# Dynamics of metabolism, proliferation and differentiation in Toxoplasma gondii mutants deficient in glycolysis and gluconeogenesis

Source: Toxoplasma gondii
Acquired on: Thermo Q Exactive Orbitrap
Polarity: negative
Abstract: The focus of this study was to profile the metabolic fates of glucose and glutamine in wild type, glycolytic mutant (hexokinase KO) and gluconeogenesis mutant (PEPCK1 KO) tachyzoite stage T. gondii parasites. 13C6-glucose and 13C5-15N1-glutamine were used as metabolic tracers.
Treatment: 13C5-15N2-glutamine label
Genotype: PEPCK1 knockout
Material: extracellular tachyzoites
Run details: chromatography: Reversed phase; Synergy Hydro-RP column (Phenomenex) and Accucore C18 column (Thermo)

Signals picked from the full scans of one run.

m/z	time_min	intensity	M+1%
217.071	16.19	8.2e4	-
211.060	16.19	8.1e4	-
164.034	16.19	7.3e4	-
189.076	16.19	7.0e4	-
158.053	16.19	6.7e4	-
215.164	16.19	6.7e4	-
521.329	16.19	6.1e4	-
197.044	16.19	6.1e4	-
444.312	16.20	8.2e4	-
811.529	16.20	7.1e4	-
504.337	16.20	2.4e5	-
241.144	16.20	1.1e5	-
215.009	16.20	9.4e4	-
163.002	16.21	1.2e5	-
253.144	16.21	6.9e4	-
130.050	16.21	6.5e4	-
251.148	16.21	6.3e4	-
447.255	16.21	6.1e4	-
173.044	16.21	6.2e4	-
321.210	16.22	7.7e4	-
419.170	16.22	6.3e4	-
411.093	16.22	2.5e5	-
371.123	16.22	2.3e5	-
396.146	16.22	1.6e5	-
324.171	16.22	1.6e5	-
515.130	16.22	1.3e5	-
437.338	16.22	1.3e5	-
272.230	16.22	1.2e5	-
295.137	16.22	1.2e5	-
283.137	16.22	1.2e5	-
787.484	16.22	8.7e4	-
205.050	16.22	7.3e4	-
321.153	16.22	6.3e4	-
691.510	16.23	2.1e5	-
119.946	16.23	1.3e5	-
122.023	16.23	1.2e5	-
171.026	16.23	1.2e5	-
256.059	16.23	1.1e5	-
294.179	16.23	1.0e5	-
170.943	16.23	9.8e4	-
778.559	16.23	9.5e4	-
139.075	16.23	9.4e4	-
486.154	16.23	9.3e4	-
172.957	16.23	9.0e4	-
409.308	16.23	7.7e4	-
830.455	16.23	6.6e4	-
138.012	16.23	6.5e4	-
124.000	16.23	1.4e5	-
142.980	16.23	8.3e4	-
898.395	16.23	7.8e4	-
223.097	16.23	7.5e4	-
219.087	16.23	7.1e4	-
225.076	16.23	6.6e4	-
504.341	16.23	1.7e5	-
522.283	16.23	8.9e4	-
277.059	16.23	8.3e4	-
298.247	16.23	8.3e4	-
174.886	16.24	8.3e4	-
284.113	16.24	7.2e4	-
277.144	16.25	8.7e4	-
158.900	16.25	8.4e4	-
269.139	16.25	7.0e4	-
657.578	16.25	6.7e4	-
885.548	16.25	6.0e4	-
778.560	16.25	1.1e5	-
849.655	16.25	6.6e4	-
785.514	16.26	1.1e5	-
794.546	16.26	7.1e4	-
746.504	16.26	6.6e4	-
647.320	16.26	1.0e5	-
152.977	16.26	9.6e4	-
311.320	16.26	6.0e4	-
818.591	16.27	1.3e5	-
774.535	16.27	1.0e5	-
315.170	16.27	8.4e4	-
666.603	16.27	8.3e4	-
162.981	16.27	7.3e4	-
834.614	16.27	7.2e4	-
797.513	16.27	7.1e4	-
864.568	16.27	6.5e4	-
127.002	16.27	6.1e4	-
225.112	16.27	1.2e5	-
227.091	16.27	8.8e4	-
831.659	16.27	8.7e4	-
811.530	16.27	7.5e4	-
479.349	16.27	6.6e4	-
128.042	16.28	6.3e4	-
259.064	16.28	6.9e4	-
227.082	16.29	1.4e5	-
731.630	16.29	1.1e5	73
246.055	16.29	8.9e4	-
197.026	16.29	8.9e4	-
624.953	16.29	8.4e4	-
786.525	16.29	6.9e4	-
390.248	16.29	6.9e4	-
310.864	16.29	6.2e4	-
515.316	16.29	2.6e5	-
413.199	16.29	7.2e4	-
856.607	16.29	6.5e4	-
698.285	16.30	1.7e5	-
933.450	16.30	1.5e5	-
456.332	16.30	1.3e5	-
810.526	16.30	1.3e5	-
144.990	16.30	1.2e5	-
396.258	16.30	1.2e5	-
944.940	16.30	8.7e4	-
141.966	16.30	8.4e4	-
378.192	16.30	7.7e4	-
690.604	16.30	7.3e4	-
367.225	16.30	7.3e4	-
765.348	16.30	6.9e4	-
619.374	16.30	2.0e5	44
858.677	16.30	1.7e5	-
646.410	16.30	1.6e5	-
761.468	16.30	1.6e5	-
409.226	16.30	1.5e5	-
732.544	16.30	1.4e5	-
514.386	16.30	1.2e5	-
371.236	16.30	1.2e5	-
666.603	16.30	1.0e5	-
181.013	16.30	9.1e4	-
379.179	16.30	7.8e4	-
181.939	16.30	7.0e4	-
400.147	16.30	6.9e4	-
311.017	16.30	6.2e4	-
435.322	16.31	2.3e5	29
487.367	16.31	2.0e5	-
681.295	16.31	1.7e5	-
672.426	16.31	1.6e5	56
680.574	16.31	1.5e5	46
516.318	16.31	1.2e5	-
574.269	16.31	1.2e5	-
275.168	16.31	1.0e5	-
497.395	16.31	9.0e4	-
765.502	16.31	8.7e4	-
657.578	16.31	7.7e4	-
277.059	16.31	6.8e4	-
647.405	16.31	1.9e5	-
833.610	16.31	1.8e5	-
618.378	16.31	1.8e5	-
683.595	16.31	1.8e5	-
753.226	16.31	1.3e5	-
294.982	16.31	1.2e5	-
787.523	16.31	1.2e5	-
241.144	16.31	1.0e5	-
284.114	16.31	9.6e4	-
142.980	16.31	8.8e4	-
193.086	16.31	8.8e4	-
225.076	16.31	7.0e4	-
693.623	16.31	6.8e4	-
137.034	16.31	6.8e4	-
137.045	16.31	6.3e4	-
230.985	16.31	1.4e5	-
174.084	16.31	1.2e5	-
720.306	16.31	1.2e5	-
831.594	16.31	1.1e5	-
171.830	16.31	1.1e5	-
289.129	16.31	8.6e4	-
356.114	16.31	7.5e4	-
193.050	16.31	6.8e4	-
699.290	16.31	6.4e4	-
644.395	16.32	2.4e5	-
769.510	16.32	2.3e5	-
213.015	16.32	1.2e5	-
786.480	16.32	1.1e5	-
198.896	16.32	1.0e5	-
233.102	16.32	1.0e5	-
215.075	16.32	1.0e5	-
215.092	16.32	1.0e5	-
283.191	16.32	9.8e4	-
151.995	16.32	8.2e4	-
327.254	16.32	7.5e4	-
429.195	16.32	6.5e4	-
197.962	16.32	6.5e4	-
556.258	16.32	1.5e5	-
219.087	16.32	9.1e4	-
215.032	16.32	8.5e4	-
177.054	16.32	8.1e4	-
186.112	16.32	8.1e4	-
329.152	16.32	7.5e4	-
229.107	16.32	6.2e4	-
142.928	16.33	1.3e5	-
136.973	16.33	1.0e5	-
146.920	16.33	9.1e4	-
310.156	16.33	8.0e4	-
182.008	16.33	7.6e4	-
768.508	16.34	3.2e5	-
194.905	16.34	2.4e5	-
281.248	16.34	1.8e5	-
199.060	16.34	1.5e5	-
294.179	16.34	9.1e4	-
754.493	16.34	8.2e4	-
856.606	16.34	8.1e4	-
394.975	16.34	2.9e5	-
196.900	16.34	7.4e4	-
315.253	16.34	7.0e4	-
239.092	16.34	6.2e4	-
195.065	16.35	1.2e5	-
229.071	16.35	1.1e5	-
144.065	16.35	8.5e4	-
